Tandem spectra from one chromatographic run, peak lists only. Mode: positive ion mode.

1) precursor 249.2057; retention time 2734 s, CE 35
173.1143: 1.00
114.9121: 0.38
231.1673: 0.37
117.0179: 0.17
174.9675: 0.12
100.8737: 0.09
207.9289: 0.07
221.2326: 0.07
203.1033: 0.06
213.0907: 0.04
208.9076: 0.04
193.1461: 0.03

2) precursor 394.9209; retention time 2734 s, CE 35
377.3126: 1.00
376.3095: 0.44
339.0988: 0.32
269.1683: 0.19
254.8071: 0.18
348.7991: 0.17
241.2922: 0.13
371.9431: 0.13
211.1707: 0.11
359.3377: 0.10
366.9510: 0.10
385.2160: 0.10
187.1451: 0.09
149.0281: 0.09
350.9629: 0.09
353.8719: 0.08
374.3697: 0.08
385.9002: 0.07
262.8707: 0.07
353.0824: 0.07
240.2295: 0.07
265.1438: 0.07

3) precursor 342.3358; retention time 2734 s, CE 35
314.3848: 1.00
324.3780: 0.71
296.3294: 0.08
300.9521: 0.03

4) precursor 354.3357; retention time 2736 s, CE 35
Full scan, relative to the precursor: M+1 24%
326.4008: 1.00
336.2688: 0.11

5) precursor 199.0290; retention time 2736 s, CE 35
158.0112: 1.00
96.9786: 0.18
82.9217: 0.18
106.9556: 0.12
121.1149: 0.10
80.9318: 0.09
94.9614: 0.08
69.0602: 0.08
110.9846: 0.08
93.0054: 0.07
181.1244: 0.07
86.0628: 0.06
100.0854: 0.05
125.1313: 0.05
78.9325: 0.04
113.9449: 0.04
128.0729: 0.04
171.0613: 0.04
72.0715: 0.03
66.9266: 0.03

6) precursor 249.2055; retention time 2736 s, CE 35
172.9935: 1.00
114.9862: 0.26
231.2098: 0.23
116.8755: 0.12
175.0904: 0.10
221.0442: 0.09
207.8753: 0.07
100.9473: 0.07
133.1140: 0.06
193.2164: 0.06
205.1460: 0.05
191.0969: 0.04

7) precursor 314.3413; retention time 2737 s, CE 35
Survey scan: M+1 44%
286.3321: 1.00
273.1519: 0.12
268.2622: 0.06

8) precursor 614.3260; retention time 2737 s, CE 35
596.1452: 1.00
597.3798: 0.68
593.8571: 0.32
567.8827: 0.25
433.9393: 0.20
573.1266: 0.18
568.8203: 0.17
371.3848: 0.16
513.0558: 0.16
543.5620: 0.13
595.5270: 0.13
574.5421: 0.12
576.0695: 0.11
266.8836: 0.11
579.0969: 0.11
464.1146: 0.10
364.0165: 0.09
581.0004: 0.09
590.5965: 0.08
594.4902: 0.08
509.5870: 0.08
486.1663: 0.07

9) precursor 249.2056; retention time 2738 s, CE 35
173.1626: 1.00
115.0341: 0.32
231.0472: 0.27
116.9972: 0.20
175.0389: 0.13
221.0593: 0.09
207.7734: 0.09
202.9527: 0.08
193.0477: 0.08
191.1039: 0.07
100.9091: 0.05
144.0868: 0.04
213.1785: 0.04

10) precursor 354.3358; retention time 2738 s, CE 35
336.2170: 1.00
337.2979: 0.24
308.2474: 0.11
313.0505: 0.10
338.8688: 0.09
267.1212: 0.08
312.1570: 0.07
296.3137: 0.04
265.1941: 0.04

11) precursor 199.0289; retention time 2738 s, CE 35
157.9081: 1.00
96.9056: 0.17
82.9408: 0.13
106.9556: 0.09
120.9676: 0.09
110.9634: 0.08
81.0180: 0.07
69.0169: 0.06
95.0862: 0.06
100.0825: 0.05
92.9828: 0.05
181.0929: 0.05
79.0079: 0.04
125.0911: 0.03

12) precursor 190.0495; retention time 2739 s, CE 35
149.0629: 1.00
172.0257: 0.23
162.1638: 0.10
173.0545: 0.04
166.9450: 0.04
134.1505: 0.04

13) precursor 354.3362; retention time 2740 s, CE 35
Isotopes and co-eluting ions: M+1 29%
336.3418: 1.00
318.2924: 0.23
335.7228: 0.22
313.1534: 0.21
337.2120: 0.18
266.9735: 0.10
308.0222: 0.07
344.9344: 0.06
339.2531: 0.04
243.0169: 0.04
324.3277: 0.04
310.3253: 0.04
319.2086: 0.03
340.3954: 0.03
171.0146: 0.03
211.2238: 0.03

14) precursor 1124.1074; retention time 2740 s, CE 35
1109.4487: 1.00
1105.4537: 0.93
1107.9199: 0.47
1106.0566: 0.46
1106.8671: 0.44
941.5951: 0.41
959.3156: 0.35
1058.4865: 0.33
791.3054: 0.30
991.0580: 0.24

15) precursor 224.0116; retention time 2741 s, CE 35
182.9901: 1.00
207.1127: 0.18
153.1277: 0.15
205.0699: 0.11
208.0614: 0.09
200.7968: 0.08
206.1648: 0.07
151.9751: 0.07
195.1277: 0.04
178.2182: 0.03
196.1544: 0.03

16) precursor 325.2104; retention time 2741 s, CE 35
269.1851: 1.00
268.1674: 0.92
307.2918: 0.06
212.1020: 0.05

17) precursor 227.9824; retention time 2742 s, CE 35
186.9426: 1.00
210.0856: 0.08
209.0310: 0.04

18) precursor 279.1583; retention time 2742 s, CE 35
204.8925: 1.00
149.0561: 0.34
167.0157: 0.17
261.2878: 0.13
237.9651: 0.06
201.0815: 0.05
251.1718: 0.05
237.1266: 0.05

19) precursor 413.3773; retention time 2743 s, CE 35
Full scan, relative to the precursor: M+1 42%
395.4085: 1.00
187.1592: 0.06
255.1462: 0.06
297.1960: 0.05
273.3109: 0.05
367.1386: 0.05
371.8891: 0.05
301.2390: 0.04
385.2912: 0.04
159.1352: 0.04
396.4366: 0.04
177.0953: 0.03
233.2369: 0.03

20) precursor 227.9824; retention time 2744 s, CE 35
186.9493: 1.00
210.0983: 0.06

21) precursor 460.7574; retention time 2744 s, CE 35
442.3139: 1.00
443.3517: 0.55
418.9931: 0.52
414.1249: 0.24
415.1960: 0.12
432.3837: 0.12
209.1032: 0.11
355.0266: 0.10
422.7416: 0.10
419.8864: 0.09
248.7780: 0.09
361.1682: 0.08
266.2285: 0.08
400.2025: 0.07
452.4259: 0.07
133.0722: 0.07
402.3361: 0.06
313.1135: 0.05
417.2382: 0.05
286.8219: 0.05
326.8313: 0.05
369.7281: 0.05

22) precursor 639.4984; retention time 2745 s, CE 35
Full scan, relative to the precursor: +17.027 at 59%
621.2949: 1.00
269.2225: 0.14
622.4821: 0.13
311.3006: 0.12
255.2622: 0.11
370.7506: 0.11
593.2988: 0.11
447.5084: 0.11
624.6824: 0.10
603.2280: 0.09
301.2161: 0.08
623.8832: 0.08
367.1221: 0.07
596.7252: 0.06
598.2941: 0.06
457.2389: 0.05
291.3562: 0.05
431.0609: 0.04
614.2485: 0.04
265.2124: 0.04
386.8012: 0.04
252.9925: 0.04

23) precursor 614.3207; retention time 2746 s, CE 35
596.1102: 1.00
597.2343: 0.31
597.8576: 0.28
587.3372: 0.20
357.4303: 0.19
598.8998: 0.14
582.6465: 0.14
569.3895: 0.13
436.1992: 0.13
378.0663: 0.13
543.9504: 0.11
521.2448: 0.11
556.7089: 0.10
552.3486: 0.10
567.6040: 0.09
304.3197: 0.09
537.2179: 0.08
522.9447: 0.06
579.0035: 0.06
471.1513: 0.06
555.1678: 0.06
256.2413: 0.05

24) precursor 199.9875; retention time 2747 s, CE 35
158.9550: 1.00

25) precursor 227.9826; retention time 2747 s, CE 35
186.8776: 1.00
210.1195: 0.05

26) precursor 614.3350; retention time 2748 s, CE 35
596.0698: 1.00
577.8970: 0.30
572.7407: 0.24
593.0180: 0.19
596.9637: 0.18
592.2036: 0.16
606.0236: 0.13
316.1997: 0.13
568.4439: 0.13
566.9968: 0.12
608.7392: 0.11
468.5328: 0.11
373.0669: 0.10
464.4377: 0.09
555.1689: 0.09
331.2901: 0.09
356.6907: 0.07
571.2736: 0.07
586.1101: 0.07
329.2392: 0.07
551.9253: 0.07
552.8620: 0.06

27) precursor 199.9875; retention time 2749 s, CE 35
158.8790: 1.00

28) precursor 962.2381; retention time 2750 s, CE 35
639.7608: 1.00
805.3720: 0.42
839.8867: 0.39
790.7592: 0.35
955.0451: 0.26
551.6093: 0.16
880.0132: 0.15
944.1408: 0.15
837.8376: 0.14
866.4511: 0.10
925.1160: 0.09

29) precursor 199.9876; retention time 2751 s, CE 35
158.9294: 1.00

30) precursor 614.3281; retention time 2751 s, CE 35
597.2895: 1.00
596.2776: 0.68
577.6382: 0.43
572.7685: 0.42
567.8497: 0.40
578.7184: 0.28
575.6863: 0.27
459.3961: 0.24
595.6695: 0.23
478.4504: 0.21
521.2358: 0.21
552.1331: 0.20
558.9948: 0.18
570.9696: 0.18
176.0725: 0.17
347.2676: 0.16
541.9174: 0.15
189.1028: 0.14
340.1152: 0.14
547.6140: 0.13
281.1600: 0.13
313.1318: 0.13

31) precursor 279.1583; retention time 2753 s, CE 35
204.9007: 1.00
149.0395: 0.32
261.2604: 0.17
167.0752: 0.16
237.9494: 0.10
251.1498: 0.05
221.2050: 0.04
233.1947: 0.04
95.0678: 0.04
237.1894: 0.04
243.1446: 0.03

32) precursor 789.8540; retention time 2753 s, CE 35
768.7475: 1.00
771.8940: 0.48
772.7226: 0.44
774.5351: 0.24
563.9543: 0.18
382.1639: 0.16
639.8760: 0.15
458.3071: 0.14
684.7634: 0.11
640.6185: 0.11
270.7989: 0.11
745.4214: 0.10
736.0157: 0.10
690.4092: 0.08
735.0041: 0.08
302.9390: 0.06
714.5131: 0.06
757.0402: 0.04

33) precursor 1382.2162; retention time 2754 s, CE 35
1332.5579: 1.00
1147.5471: 1.00

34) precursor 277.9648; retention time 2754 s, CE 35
235.2539: 1.00
236.8284: 0.92
259.2649: 0.45
260.0862: 0.37
249.2758: 0.16
195.1228: 0.12
172.0706: 0.11
219.0091: 0.08
250.2288: 0.07
269.0636: 0.06
254.7804: 0.06
260.9588: 0.06
245.1139: 0.06
232.1410: 0.06
218.0275: 0.05
233.1237: 0.05
241.2993: 0.05
247.2474: 0.05
250.8805: 0.04
194.0920: 0.04
268.2401: 0.03
200.2202: 0.03

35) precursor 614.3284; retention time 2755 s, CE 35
595.8664: 1.00
596.8740: 0.89
569.1251: 0.62
597.6285: 0.44
593.0250: 0.35
380.9067: 0.33
428.7186: 0.30
578.2916: 0.25
570.9233: 0.22
549.8415: 0.20
586.8926: 0.20
572.7958: 0.19
348.2460: 0.18
458.0012: 0.16
463.1089: 0.15
476.7741: 0.14
467.4128: 0.13
227.2222: 0.13
312.8588: 0.12
552.6660: 0.12
258.8092: 0.12
590.5947: 0.10

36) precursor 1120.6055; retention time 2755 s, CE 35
1074.7804: 1.00
1083.6919: 0.64
1102.6371: 0.51
1037.4978: 0.41
989.8562: 0.37
954.4513: 0.25
778.0066: 0.14

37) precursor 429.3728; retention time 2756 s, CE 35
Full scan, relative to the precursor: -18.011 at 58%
411.5031: 1.00
393.4604: 0.40
410.3811: 0.13
235.1135: 0.12
289.2302: 0.11
221.1669: 0.10
388.0526: 0.09
215.2254: 0.08
261.2307: 0.07
341.2188: 0.07
161.0608: 0.07
412.6725: 0.07
271.2454: 0.06
199.1139: 0.06
201.2017: 0.06
149.0645: 0.06
189.1997: 0.06
315.3741: 0.05
405.6761: 0.05
253.2704: 0.05
247.2220: 0.05
154.8944: 0.05

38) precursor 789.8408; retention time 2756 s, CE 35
771.7783: 1.00
716.9433: 0.63
497.0034: 0.62
749.2615: 0.56
689.1214: 0.32
357.0529: 0.31
753.8839: 0.28
773.5330: 0.26
661.9522: 0.22
780.4910: 0.16
281.2608: 0.14
701.8230: 0.13
267.1502: 0.11
309.2892: 0.11
544.3990: 0.10
657.2165: 0.09
762.8832: 0.08
703.2815: 0.08
751.7539: 0.08
672.1710: 0.07
744.6642: 0.07
772.9067: 0.06

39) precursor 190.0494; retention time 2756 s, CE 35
148.9345: 1.00
172.0199: 0.41
162.1866: 0.08
174.9030: 0.05
146.0594: 0.05
144.1557: 0.04
145.0193: 0.04

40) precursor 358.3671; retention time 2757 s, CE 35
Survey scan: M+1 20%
340.3849: 1.00
341.3287: 0.11
314.3899: 0.06
106.1147: 0.04
312.1616: 0.03

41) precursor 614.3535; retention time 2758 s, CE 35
596.7164: 1.00
597.4152: 0.72
569.9295: 0.50
536.7980: 0.34
595.7031: 0.31
521.4750: 0.25
229.1085: 0.23
605.4688: 0.22
366.3811: 0.19
539.5670: 0.19
567.8942: 0.18
548.1616: 0.18
525.4088: 0.17
508.4114: 0.16
233.1488: 0.16
585.8394: 0.15
538.4503: 0.14
571.5383: 0.13
419.1666: 0.13
573.5479: 0.12
591.7485: 0.12
279.8708: 0.11

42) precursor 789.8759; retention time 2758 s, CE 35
753.2215: 1.00
768.3256: 0.92
578.1017: 0.91
306.2346: 0.74
735.7902: 0.67
726.5989: 0.65
507.6519: 0.57
771.5129: 0.51
744.8637: 0.45
291.0548: 0.44
748.8737: 0.43
668.5744: 0.37
770.7237: 0.36
754.3174: 0.34
603.4500: 0.21
775.9584: 0.21
422.2797: 0.19
264.8969: 0.17
286.7958: 0.16
772.8312: 0.15

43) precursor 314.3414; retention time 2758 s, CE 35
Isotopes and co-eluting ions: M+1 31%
296.3393: 1.00
286.3566: 0.56
268.3129: 0.05
273.0849: 0.04

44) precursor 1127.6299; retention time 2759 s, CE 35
1052.4138: 1.00
698.6777: 0.76
1097.3486: 0.48
1111.6711: 0.44

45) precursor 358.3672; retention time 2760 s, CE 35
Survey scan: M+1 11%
340.3898: 1.00
106.0495: 0.04
312.3194: 0.03

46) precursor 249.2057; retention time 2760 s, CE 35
173.1078: 1.00
114.9482: 0.29
231.1784: 0.20
117.0119: 0.13
175.0263: 0.08
208.0146: 0.07
101.1053: 0.06
221.0807: 0.06
191.0425: 0.04
203.0366: 0.03

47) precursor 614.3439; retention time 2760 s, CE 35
596.0821: 1.00
592.3646: 0.75
597.1646: 0.66
578.8255: 0.42
567.7478: 0.38
345.0323: 0.36
307.2068: 0.27
284.1910: 0.22
600.1478: 0.22
525.5253: 0.20
305.8942: 0.18
570.4053: 0.17
526.6028: 0.16
509.7105: 0.16
568.5316: 0.15
586.6516: 0.14
489.1356: 0.12
454.1627: 0.12
432.9639: 0.12
402.4667: 0.11
292.8559: 0.11
566.8347: 0.10

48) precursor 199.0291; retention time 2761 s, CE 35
157.9730: 1.00
83.0535: 0.16
97.0867: 0.14
121.0852: 0.11
81.0691: 0.10
113.9958: 0.09
95.0017: 0.09
181.0831: 0.09
110.9754: 0.09
92.9688: 0.09
107.0460: 0.07
69.0330: 0.07
99.9720: 0.06
128.0313: 0.05
79.0561: 0.05
86.0029: 0.04
108.9558: 0.04
72.0306: 0.04
124.1318: 0.03
71.0087: 0.03
156.1565: 0.03
67.0389: 0.03

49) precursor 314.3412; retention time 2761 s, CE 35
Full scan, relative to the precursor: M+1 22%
296.3505: 1.00
273.1005: 0.07
268.2545: 0.04

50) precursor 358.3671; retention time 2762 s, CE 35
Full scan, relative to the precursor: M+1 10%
339.8557: 1.00
312.2698: 0.27
106.0731: 0.22
317.0749: 0.19
315.6961: 0.10
102.0585: 0.07
295.2726: 0.06
213.8497: 0.04
268.1271: 0.04
283.1461: 0.03

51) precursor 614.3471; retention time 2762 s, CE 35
596.4514: 1.00
597.1492: 0.52
593.0118: 0.32
595.5876: 0.28
572.9597: 0.19
578.3489: 0.18
554.9125: 0.16
586.2925: 0.14
568.0469: 0.13
571.3616: 0.13
575.4631: 0.12
538.3526: 0.11
568.6565: 0.10
288.3165: 0.10
585.5546: 0.09
448.9359: 0.09
464.5103: 0.09
580.8736: 0.09
283.1070: 0.08
475.0400: 0.08
536.9879: 0.08
259.1665: 0.08

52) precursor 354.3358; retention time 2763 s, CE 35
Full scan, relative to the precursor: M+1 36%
326.3954: 1.00
336.2651: 0.12

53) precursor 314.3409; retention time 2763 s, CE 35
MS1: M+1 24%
273.1115: 1.00
278.1570: 0.22
290.8943: 0.19
282.2774: 0.16
269.0322: 0.14
283.9413: 0.12
243.2563: 0.11
190.1754: 0.10
251.2892: 0.08
214.2200: 0.08
188.1181: 0.08
299.9454: 0.08
291.7802: 0.08
287.2883: 0.06
235.0503: 0.06
258.1116: 0.06
299.2520: 0.06
249.8102: 0.05
237.1654: 0.05
199.2255: 0.05
117.0758: 0.04
241.7867: 0.04

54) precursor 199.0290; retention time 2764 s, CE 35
157.9401: 1.00
97.0622: 0.25
82.9805: 0.22
107.0851: 0.12
111.0618: 0.12
121.0710: 0.11
69.0374: 0.11
181.0897: 0.10
92.9789: 0.10
95.0521: 0.09
113.9635: 0.09
100.0231: 0.09
128.1277: 0.07
86.0421: 0.05
78.9884: 0.05
163.1007: 0.05
72.0715: 0.04
96.1245: 0.04
67.0646: 0.04
180.1257: 0.04
71.0220: 0.03
139.0680: 0.03

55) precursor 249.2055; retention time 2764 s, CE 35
173.0182: 1.00
114.9243: 0.34
231.2068: 0.20
116.9823: 0.11
221.0415: 0.09
174.9267: 0.08
133.0187: 0.04
191.1016: 0.04
193.0509: 0.04
203.1562: 0.04
189.0485: 0.03
208.8943: 0.03

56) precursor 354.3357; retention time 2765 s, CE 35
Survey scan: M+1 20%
336.2556: 1.00
312.6929: 0.11
339.0381: 0.08
267.1205: 0.08
324.0192: 0.05
237.0470: 0.05
242.1533: 0.04
319.2216: 0.04
331.8461: 0.04
333.3752: 0.04
317.1573: 0.03
323.1192: 0.03
249.2476: 0.03

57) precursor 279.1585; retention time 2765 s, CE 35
204.8321: 1.00
149.0106: 0.26
261.2199: 0.12
237.9915: 0.10
166.9765: 0.09
233.0862: 0.05
221.2215: 0.04
243.2875: 0.03

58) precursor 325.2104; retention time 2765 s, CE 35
269.1446: 1.00
268.1809: 0.84
307.1559: 0.09
212.1582: 0.04

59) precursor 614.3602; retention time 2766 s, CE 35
596.2637: 1.00
597.2510: 0.42
479.3474: 0.24
464.6575: 0.22
361.7092: 0.21
590.0584: 0.19
521.3083: 0.14
568.1613: 0.13
610.2176: 0.13
553.5106: 0.13
525.3307: 0.12
572.6149: 0.11
560.9844: 0.10
569.1447: 0.10
586.5172: 0.09
578.4210: 0.08
508.5999: 0.08
416.4542: 0.08
413.0552: 0.07
458.8056: 0.07
570.8675: 0.06
421.2173: 0.06

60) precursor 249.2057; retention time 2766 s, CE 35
172.9664: 1.00
114.9992: 0.30
231.0733: 0.22
117.0330: 0.12
101.0279: 0.08
175.0777: 0.06
221.0780: 0.05
213.0958: 0.04
203.1992: 0.04
144.0815: 0.04
208.0069: 0.03

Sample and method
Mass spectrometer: LTQ-FT (Thermo Fisher Scientific)
Run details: blank or medium control
Data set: LC-MS analysis of parsley
